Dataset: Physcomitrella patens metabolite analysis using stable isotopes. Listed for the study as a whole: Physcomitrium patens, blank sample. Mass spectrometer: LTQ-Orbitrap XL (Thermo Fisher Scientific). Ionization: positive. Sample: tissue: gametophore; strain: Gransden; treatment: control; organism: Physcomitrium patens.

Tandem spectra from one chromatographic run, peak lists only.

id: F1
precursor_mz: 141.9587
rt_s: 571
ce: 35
mz: [98.0011, 114.0734]
int: [100, 11]

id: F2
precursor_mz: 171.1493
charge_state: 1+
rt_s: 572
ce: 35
mz: [72.1063, 153.0849, 73.1060, 130.0419, 125.1565, 143.1580, 156.1146, 150.0507, 109.0248, 151.1027, 110.9968]
int: [100, 43, 16, 10, 7, 7, 5, 4, 3, 3, 3]

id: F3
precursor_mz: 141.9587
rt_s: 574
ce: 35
mz: [98.0391, 114.0465]
int: [100, 11]

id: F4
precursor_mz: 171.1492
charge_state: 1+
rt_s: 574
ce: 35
mz: [153.1329, 135.1520, 130.1721, 125.1668, 111.1301, 150.1658, 143.1138, 139.1405, 156.0011, 83.0600]
int: [100, 21, 15, 14, 13, 12, 12, 7, 5, 5]

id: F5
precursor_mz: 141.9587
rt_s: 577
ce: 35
mz: [97.9966, 114.0014]
int: [100, 11]

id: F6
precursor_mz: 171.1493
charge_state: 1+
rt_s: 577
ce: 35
mz: [153.0895, 130.1245, 135.1751, 141.0747, 150.1123, 139.1240, 107.0021]
int: [100, 20, 18, 9, 8, 4, 3]

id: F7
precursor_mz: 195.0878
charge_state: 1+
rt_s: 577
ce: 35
mz: [138.1308, 176.9734, 89.1213, 151.1697, 179.0286, 154.0541]
int: [100, 46, 10, 4, 4, 3]

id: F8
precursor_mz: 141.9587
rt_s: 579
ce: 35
mz: [98.0273, 114.0806]
int: [100, 11]

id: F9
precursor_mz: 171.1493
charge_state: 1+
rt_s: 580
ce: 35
mz: [89.1240, 153.0667]
int: [100, 8]

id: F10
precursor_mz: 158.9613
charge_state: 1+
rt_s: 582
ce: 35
mz: [97.0449, 115.0927, 129.0746, 141.0566, 118.0356, 117.0845, 114.0884]
int: [100, 18, 12, 11, 10, 7, 4]

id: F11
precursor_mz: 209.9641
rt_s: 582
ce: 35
mz: [192.9850, 192.1548, 194.0264, 175.0012, 169.1261]
int: [100, 83, 39, 10, 3]

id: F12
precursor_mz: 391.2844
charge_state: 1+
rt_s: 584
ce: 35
mz: [149.0370, 278.9276, 166.9389, 260.1230, 260.8126]
int: [100, 30, 24, 6, 5]

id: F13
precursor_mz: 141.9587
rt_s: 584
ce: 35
mz: [98.0507, 113.9638]
int: [100, 11]

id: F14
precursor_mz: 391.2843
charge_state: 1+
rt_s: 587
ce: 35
mz: [149.0743, 279.0616, 167.0192, 373.1756]
int: [100, 26, 20, 5]

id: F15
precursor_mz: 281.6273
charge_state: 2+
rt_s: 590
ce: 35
mz: [217.0858, 273.1035, 208.6328, 304.2405, 250.1667, 130.0755, 185.6559]
int: [100, 17, 8, 7, 7, 5, 4]

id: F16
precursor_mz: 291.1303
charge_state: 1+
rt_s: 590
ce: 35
mz: [175.1585, 256.0659, 231.1122]
int: [100, 3, 3]

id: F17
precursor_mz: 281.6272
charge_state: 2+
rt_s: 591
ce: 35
mz: [217.2306, 273.2313, 208.7426, 304.2028, 130.1248, 250.1886, 185.6757]
int: [100, 17, 9, 7, 6, 5, 3]

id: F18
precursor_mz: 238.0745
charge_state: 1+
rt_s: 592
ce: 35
mz: [220.0703, 202.1209, 221.0869]
int: [100, 25, 3]

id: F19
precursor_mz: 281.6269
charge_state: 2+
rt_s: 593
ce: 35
mz: [217.2355, 273.0800, 208.7343, 304.1838, 250.2424, 130.0444, 273.7792, 185.7056]
int: [100, 14, 11, 7, 7, 6, 4, 4]

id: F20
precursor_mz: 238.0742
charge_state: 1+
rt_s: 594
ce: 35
mz: [220.0431, 202.1005, 221.0506, 120.0760]
int: [100, 24, 4, 3]

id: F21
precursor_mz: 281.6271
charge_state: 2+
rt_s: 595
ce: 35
mz: [217.2012, 273.2274, 304.2029, 208.6021, 250.2711, 130.0699, 185.7848]
int: [100, 18, 7, 7, 6, 6, 4]

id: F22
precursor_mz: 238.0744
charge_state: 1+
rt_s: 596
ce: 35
mz: [220.0706, 202.1221, 222.9855, 221.0068, 120.0303]
int: [100, 25, 6, 4, 4]

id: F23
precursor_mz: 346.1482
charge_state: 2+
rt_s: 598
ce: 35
mz: [281.7641, 217.2721, 337.6536, 214.1273, 273.1375, 250.2798]
int: [100, 29, 8, 7, 5, 3]

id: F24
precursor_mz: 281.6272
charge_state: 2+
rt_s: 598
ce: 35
mz: [217.0981, 273.1175, 304.2095, 208.6356, 250.1625, 130.0955, 185.6963, 217.7579, 265.1081, 134.1954]
int: [100, 19, 9, 8, 8, 6, 5, 4, 4, 4]

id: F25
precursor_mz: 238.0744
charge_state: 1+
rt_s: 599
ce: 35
mz: [220.0137, 202.0531, 222.9296, 120.0055, 221.0944, 222.1461, 202.9350]
int: [100, 21, 17, 5, 5, 4, 3]

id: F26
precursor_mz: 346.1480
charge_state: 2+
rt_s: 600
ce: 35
mz: [281.7170, 217.2415, 214.1570, 337.5492, 273.1339, 282.6772, 250.2763]
int: [100, 29, 8, 5, 4, 4, 3]

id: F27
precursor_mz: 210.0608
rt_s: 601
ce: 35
mz: [192.9449, 192.3380, 175.0525]
int: [100, 14, 9]

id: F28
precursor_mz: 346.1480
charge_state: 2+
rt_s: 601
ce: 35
mz: [281.7455, 217.2655, 214.1379, 337.5977, 273.2146]
int: [100, 24, 6, 5, 4]

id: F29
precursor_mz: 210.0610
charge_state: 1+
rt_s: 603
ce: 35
mz: [192.9628, 175.0039, 191.0656]
int: [100, 10, 5]

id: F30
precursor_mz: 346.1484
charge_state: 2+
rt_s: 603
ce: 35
mz: [281.6126, 217.1476, 214.1692, 337.5880, 273.1263, 250.2186]
int: [100, 25, 8, 6, 4, 3]
